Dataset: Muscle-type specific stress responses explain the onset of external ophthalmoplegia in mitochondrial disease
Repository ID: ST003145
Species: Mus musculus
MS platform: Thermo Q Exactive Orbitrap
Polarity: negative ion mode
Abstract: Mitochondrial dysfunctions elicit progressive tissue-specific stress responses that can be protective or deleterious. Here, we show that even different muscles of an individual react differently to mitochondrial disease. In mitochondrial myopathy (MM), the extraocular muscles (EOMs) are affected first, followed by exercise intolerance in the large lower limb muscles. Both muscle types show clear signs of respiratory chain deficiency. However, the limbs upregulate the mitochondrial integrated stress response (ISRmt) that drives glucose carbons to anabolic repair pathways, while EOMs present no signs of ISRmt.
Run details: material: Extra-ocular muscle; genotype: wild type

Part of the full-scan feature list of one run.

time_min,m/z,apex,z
5.69,181.051,1.6e6,-
5.69,178.018,7.2e5,-
5.69,239.044,5.4e5,-
5.69,171.114,2.7e5,-
5.69,59.997,2.0e5,-
5.73,164.072,2.1e5,-
5.77,89.022,3.7e6,-
5.77,89.002,2.3e6,-
5.77,160.062,7.9e5,-
5.90,89.047,3.8e6,-
5.90,89.015,8.0e5,-
5.92,289.037,3.2e5,-
5.92,187.048,2.7e5,-
5.94,61.997,5.0e6,-
6.00,112.052,2.3e6,-
6.06,253.129,3.8e5,-
6.08,59.985,2.2e5,-
6.10,89.028,2.7e6,-
6.10,89.036,8.9e5,-
6.12,90.026,5.4e5,-
6.12,89.114,3.8e5,-
6.14,61.006,3.6e6,-
6.14,89.029,1.3e6,-
6.14,188.045,8.6e5,-
6.15,89.046,4.4e6,-
6.19,186.046,2.6e6,-
6.19,293.144,5.6e5,-
6.19,91.649,1.9e5,-
6.21,221.012,5.1e5,-
6.23,89.016,2.0e6,-
6.23,89.033,1.6e6,-
6.23,60.988,1.2e6,-
6.23,89.030,9.5e5,-
6.23,60.990,8.6e5,-
6.23,199.038,4.7e5,-
6.23,89.037,4.3e5,-
6.23,89.011,3.4e5,-
6.25,129.019,2.3e6,-
6.25,179.056,1.3e6,-
6.25,202.109,4.5e5,-
6.25,536.209,2.5e5,-
6.27,292.140,2.7e6,-
6.27,89.048,2.2e6,-
6.27,89.034,1.8e6,-
6.27,89.020,1.6e6,-
6.27,89.017,1.3e6,-
6.27,87.009,1.2e6,-
6.27,130.087,6.8e5,-
6.27,233.084,6.5e5,-
6.29,225.098,1.2e6,-
6.29,333.094,6.4e5,-
6.29,101.025,4.1e5,-
6.29,289.141,4.0e5,-
6.29,235.072,3.4e5,-
6.29,269.248,2.2e5,-
6.31,89.002,3.3e6,-
6.31,117.056,3.1e5,-
6.31,73.030,3.0e5,-
6.33,103.040,1.5e6,-
6.33,117.020,2.0e5,-
6.35,408.141,3.2e5,-
6.35,115.040,3.0e5,-
6.37,143.071,1.9e5,-
6.37,96.970,1.8e5,-
6.39,243.062,5.0e6,1
6.39,147.045,3.1e5,-
6.39,63.992,3.1e5,-
6.41,60.981,1.6e6,-
6.41,435.089,1.0e6,-
6.41,339.051,9.0e5,-
6.41,236.005,5.0e5,-
6.41,342.122,2.3e5,-
6.41,300.145,1.9e5,-
6.43,94.981,9.8e5,-
6.43,135.060,4.8e5,-
6.43,145.051,1.8e5,-
6.45,198.062,5.9e5,-
6.45,129.031,3.3e5,-
6.45,161.057,1.9e5,-
6.47,103.040,1.2e6,-
6.47,137.070,7.2e5,-
6.47,487.131,4.5e5,-
6.47,271.140,3.4e5,-
6.47,55.019,2.3e5,-
6.49,119.035,8.9e5,-
6.49,58.006,3.4e5,-
6.49,111.009,1.4e5,-
6.50,129.019,3.3e6,-
6.50,87.045,3.2e6,1
6.50,196.083,1.2e6,-
6.50,195.087,1.0e6,-
6.52,136.070,3.9e6,-
6.52,169.018,2.9e6,1
6.52,135.031,1.2e6,-
6.52,85.030,1.2e6,-
6.52,135.062,6.6e5,-
6.52,72.993,6.4e5,-
6.52,413.087,2.8e5,-
6.52,178.041,2.0e5,-
6.54,112.024,2.5e5,-
6.54,199.170,1.9e5,-
6.56,152.002,3.2e6,-
6.56,71.014,1.3e6,-
6.56,481.161,1.3e6,1
6.56,135.024,3.0e5,-
6.56,69.034,2.0e5,-
6.58,360.071,2.8e5,-
6.58,75.009,2.2e5,-
6.58,59.002,1.6e5,-
6.58,153.998,1.3e5,-
6.60,129.019,3.5e6,-
6.60,60.988,1.0e6,-
6.60,396.072,4.4e5,-
6.60,89.029,3.1e5,-
6.60,235.039,2.5e5,-
6.60,373.165,2.0e5,-
6.62,60.991,3.9e6,-
6.62,126.905,1.2e6,-
6.66,238.095,1.5e6,1
6.66,62.013,1.6e5,-
6.68,102.056,1.4e5,-
6.70,475.190,4.6e5,-
6.70,116.036,3.5e5,-
6.70,96.970,1.6e5,-
6.72,147.066,3.7e5,-
6.74,239.087,8.3e5,-
6.74,299.092,3.9e5,-
6.76,136.034,1.9e6,-
6.76,373.130,5.6e5,-
6.76,238.089,2.1e5,-
6.78,173.009,2.6e5,-
6.78,171.139,1.7e5,-
6.80,91.040,3.9e6,-
6.80,136.028,6.8e5,-
6.80,188.093,1.6e5,-
6.82,61.005,2.4e6,-
6.83,346.119,1.8e5,-
6.85,61.006,4.5e6,-
6.85,60.998,1.1e6,-
6.85,157.013,1.7e5,-
6.85,73.030,1.3e5,-
6.87,264.074,5.3e5,-
6.87,134.990,2.5e5,-
6.87,60.022,1.6e5,-
6.89,154.087,1.8e5,-
6.91,102.056,2.3e5,-
6.91,140.986,2.0e5,-
6.91,137.036,1.6e5,-
6.97,59.025,2.3e6,-
6.97,133.052,1.7e6,-
6.99,59.014,2.6e6,-
7.01,129.019,4.3e6,-
7.01,103.015,2.8e6,-
7.01,193.072,1.7e6,1
7.01,155.010,3.9e5,-
7.01,91.649,1.4e5,-
7.03,59.025,4.1e6,-
7.05,91.040,2.3e6,-
7.05,217.083,3.6e5,-
7.05,135.064,1.5e5,-
7.05,181.037,1.4e5,-
7.07,129.019,4.8e6,1
7.07,61.006,3.2e6,-
7.07,60.988,1.4e6,-
7.07,85.030,6.4e5,-
7.07,359.085,2.1e5,-
7.07,96.970,1.9e5,-
7.07,302.052,1.8e5,-
7.09,100.053,1.5e5,-
7.11,131.010,2.1e5,-
7.11,244.094,1.6e5,-
7.13,357.089,2.7e6,1
7.13,235.082,1.2e6,-
7.13,201.113,4.4e5,-
7.15,59.025,4.3e6,-
7.15,59.014,2.0e6,-
7.15,122.976,3.7e5,-
7.15,342.567,3.3e5,-
7.15,156.013,2.8e5,-
7.16,103.015,3.8e6,-
7.16,182.049,2.6e5,-
7.16,193.024,2.1e5,-
7.18,189.088,3.2e5,-
7.18,99.009,1.9e5,-
7.18,89.028,1.5e5,-
7.22,144.030,1.9e6,-
7.22,59.014,1.7e6,-
7.24,178.041,8.8e5,-
7.24,130.048,1.1e5,-
7.26,61.005,4.0e6,-
7.26,195.044,2.4e5,-
7.28,131.036,2.0e5,-
7.28,91.649,1.2e5,-
7.30,61.006,4.3e6,-
7.32,60.981,4.4e6,-
7.32,126.020,9.3e5,-
7.32,149.047,3.5e5,-
7.32,59.985,3.0e5,-
7.32,178.543,1.8e5,-
7.32,179.056,1.3e5,-
7.34,111.009,1.1e5,-
7.36,86.025,1.1e5,-
7.38,62.997,4.7e6,-
7.38,143.046,2.8e5,-
7.38,145.034,1.3e5,-
7.40,383.047,7.6e5,-
7.40,187.072,2.7e5,-
7.40,129.092,1.4e5,-
7.42,135.066,2.8e6,-
7.42,317.018,1.0e6,-
7.42,192.023,7.1e5,-
7.44,125.991,1.5e5,-
7.46,278.124,1.7e6,1
7.46,119.035,4.3e5,-
7.46,102.056,2.1e5,-
7.48,61.006,4.6e6,-
7.48,100.041,2.2e5,-
7.49,62.997,4.7e6,-
7.49,59.014,1.9e6,-
7.49,60.990,1.5e6,-
7.49,164.065,1.5e5,-
7.51,146.046,1.4e6,-
7.51,73.030,1.5e5,-
7.51,171.139,1.4e5,-
7.51,72.009,1.3e5,-
7.53,135.066,2.8e6,-
7.53,404.123,3.5e5,-
7.55,160.098,6.0e5,-
7.55,169.098,1.7e5,-
7.55,57.034,1.3e5,-
7.57,264.109,4.9e5,-
7.57,91.649,1.2e5,-
7.59,202.109,5.5e5,-
7.59,188.093,3.8e5,-
7.59,199.170,1.7e5,-
7.61,62.997,5.2e6,-
7.61,158.119,5.7e5,-
7.61,204.088,4.0e5,-
7.63,61.006,4.7e6,-
7.63,60.981,2.2e6,-
7.63,60.988,1.5e6,-
7.65,129.019,3.7e6,-
7.65,189.041,6.7e5,-
7.69,62.997,5.1e6,-
7.71,269.248,2.1e5,-
7.71,213.078,1.7e5,-
7.75,129.019,3.5e6,-
7.75,61.005,2.7e6,-
7.75,383.047,1.9e5,-
7.77,60.980,4.8e6,-
7.77,470.189,5.0e5,-
7.78,62.013,2.0e5,-
7.80,116.072,5.8e5,-
7.82,61.006,4.8e6,-
7.86,60.980,3.1e6,-
7.86,60.988,1.1e6,-
7.86,115.004,1.0e6,-
7.86,384.153,9.5e5,-
7.88,185.022,1.8e6,-
7.88,267.188,3.3e5,-
7.88,478.162,2.4e5,-
7.88,266.960,1.9e5,-
7.88,365.136,1.8e5,-
7.88,135.073,1.2e5,-
7.90,453.103,2.5e5,-
7.92,268.070,1.2e6,-
7.92,267.088,6.3e5,-
7.92,136.028,4.4e5,-
7.92,178.041,3.3e5,-
7.94,75.009,1.4e6,-
7.94,178.072,5.6e5,-
7.94,385.157,1.6e5,-
7.96,61.006,1.1e6,-
7.96,803.239,8.4e5,1
7.96,66.770,1.8e5,-
7.98,60.981,9.1e5,-
7.98,59.464,4.2e5,-
8.00,60.980,4.6e6,-
8.00,61.007,1.4e6,-
8.00,652.235,3.1e5,-
8.00,86.025,1.4e5,-
8.02,148.044,3.0e6,-
8.02,173.009,1.8e5,-
8.06,163.061,1.9e6,-
8.08,150.040,2.0e5,-
8.08,136.070,1.5e5,-
8.08,72.009,1.2e5,-
8.09,459.101,1.7e5,-
8.11,164.065,2.0e5,-
8.13,266.960,1.8e5,-
8.17,132.030,3.5e5,-
8.17,383.047,2.7e5,-
8.17,267.088,2.7e5,-
8.17,154.087,1.4e5,-
8.19,61.006,4.5e6,-
8.19,60.980,2.9e6,-
8.19,230.103,1.4e5,-
8.21,162.077,3.1e5,-
8.21,62.013,2.4e5,-
8.21,202.109,1.1e5,-
8.23,62.997,5.1e6,-
8.23,149.046,2.5e5,-
8.23,57.034,1.1e5,-
8.25,96.970,1.6e5,-
8.25,213.078,1.3e5,-
8.27,137.036,1.1e6,-
8.27,91.648,1.1e5,-
8.29,391.065,3.7e5,-
8.29,467.119,3.3e5,-
8.33,89.002,1.1e5,-
8.37,471.164,1.7e5,-
8.39,60.980,2.0e6,-
8.40,60.942,4.5e5,-
8.40,200.041,3.8e5,-
8.44,343.053,2.6e5,-
8.46,171.066,7.7e5,-
8.46,115.004,6.6e5,-
8.46,269.248,1.9e5,-
8.46,199.043,1.8e5,-
8.48,351.071,5.4e5,-
8.48,156.013,2.5e5,-
8.50,152.023,4.7e5,-
8.52,136.040,7.0e5,-
8.52,59.997,1.8e5,-
8.52,150.977,1.4e5,-
8.54,60.989,1.2e6,-
8.54,419.107,3.2e5,-
8.56,61.006,5.2e6,-
8.56,61.005,1.2e6,-
8.56,152.996,7.4e5,-
8.56,303.060,2.7e5,-
8.58,60.988,1.4e6,-
8.60,222.098,2.8e5,-
8.62,61.006,4.1e6,-
8.62,163.061,3.1e6,1
8.62,187.098,6.6e5,-
8.64,61.006,5.2e6,-
8.66,60.990,1.9e6,-
8.66,60.988,9.8e5,-
8.66,216.099,8.6e5,-
8.70,60.998,1.2e6,-
8.70,86.025,1.9e5,-
8.74,213.078,3.0e5,-
8.74,89.002,1.2e5,-
8.77,136.070,1.8e5,-
8.77,91.649,1.3e5,-
8.79,242.078,1.8e6,1
8.79,149.046,2.2e5,-
8.81,115.040,2.8e5,-
8.85,115.004,2.1e5,-
8.85,357.089,1.8e5,-
8.85,91.029,1.5e5,-
8.87,119.035,1.4e5,-
8.89,60.988,8.7e5,-
8.89,196.029,4.5e5,-
8.89,269.248,2.9e5,-
8.91,243.062,7.0e5,-
8.91,175.072,2.0e5,-
8.91,190.036,1.9e5,-
8.95,254.015,2.6e5,-
8.97,135.066,1.6e6,-
8.97,102.056,3.1e5,-
8.97,173.057,2.9e5,-
8.97,60.021,2.6e5,-
9.01,166.054,1.3e6,-
9.05,132.030,2.4e5,-
9.07,61.006,5.2e6,-
9.07,60.998,2.0e6,-
9.07,60.989,1.4e6,-
9.07,222.098,3.1e5,-
9.07,143.046,2.3e5,-
9.07,129.092,1.6e5,-
9.11,60.987,8.4e5,-
9.11,233.078,4.5e5,-
9.11,101.061,4.0e5,-
9.13,73.030,1.9e5,-
9.15,60.981,4.6e6,-
9.15,71.014,2.7e5,-
9.15,425.105,2.3e5,-
9.17,270.946,2.3e5,-
9.17,128.072,2.1e5,-
9.20,80.917,4.5e5,-
9.20,142.917,2.8e5,-
9.22,187.098,6.9e5,-
9.22,140.919,2.3e5,-
9.22,59.997,2.1e5,-
9.24,90.972,2.3e5,-
9.26,61.006,5.2e6,-
9.26,80.965,3.9e5,-
9.26,60.022,2.2e5,-
9.30,151.061,6.5e5,-
9.30,78.919,4.3e5,-
9.32,114.056,2.6e6,-
9.32,62.013,2.6e5,-
9.32,259.130,1.5e5,-
9.34,105.020,4.8e5,-
9.34,784.154,2.8e5,-
9.34,376.118,2.3e5,-
9.34,86.025,1.4e5,-
9.36,61.006,3.6e6,-
